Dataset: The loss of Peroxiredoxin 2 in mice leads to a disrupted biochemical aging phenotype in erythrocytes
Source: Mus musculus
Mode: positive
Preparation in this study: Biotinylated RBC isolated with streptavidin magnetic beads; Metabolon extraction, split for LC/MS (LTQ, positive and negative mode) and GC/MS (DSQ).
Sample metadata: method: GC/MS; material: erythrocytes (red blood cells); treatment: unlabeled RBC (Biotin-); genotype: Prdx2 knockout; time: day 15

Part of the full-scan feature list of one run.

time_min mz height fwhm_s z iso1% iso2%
4.08 209.1 1.4e5 1 - - -
4.08 250.1 1.4e5 1 - - -
4.08 315.4 1.3e5 1 - - -
4.08 66.1 1.2e5 1 - - -
4.08 87.1 1.2e5 1 - - -
4.08 205.9 1.2e5 2 - - -
4.08 114.2 1.1e5 2 - - -
4.08 85.1 1.1e5 2 - - -
4.08 122.0 1.1e5 1 - - -
4.08 177.0 1.0e5 1 - - -
4.08 167.4 8.5e4 2 - - -
4.08 258.2 8.1e4 1 - - -
4.08 155.0 7.5e4 2 - - -
4.08 67.9 6.5e4 1 - - -
4.08 89.1 6.5e4 2 - - -
4.09 144.9 3.1e5 1 - - -
4.09 189.2 2.7e5 1 - - -
4.09 116.0 2.2e5 1 - - -
4.09 120.1 1.9e5 2 - - -
4.09 144.0 1.8e5 1 - - -
4.09 190.3 1.6e5 1 - - -
4.09 121.1 1.6e5 1 - - -
4.09 99.1 1.5e5 1 - - -
4.09 191.2 1.4e5 1 - - -
4.09 105.1 1.3e5 1 - - -
4.09 61.1 1.3e5 1 - - -
4.09 143.1 1.2e5 2 - - -
4.09 118.0 1.2e5 1 - - -
4.09 63.1 1.1e5 2 - - -
4.09 171.3 1.0e5 1 - - -
4.09 123.0 1.0e5 1 - - -
4.09 129.2 9.5e4 1 - - -
4.09 55.1 9.4e4 3 - - -
4.09 52.1 9.0e4 1 - - -
4.09 246.2 8.2e4 1 - - -
4.09 60.1 7.5e4 1 - - -
4.09 139.1 7.0e4 1 - - -
4.09 98.1 7.0e4 1 - - -
4.09 259.4 7.3e4 1 - - -
4.12 102.1 1.2e5 1 - - -
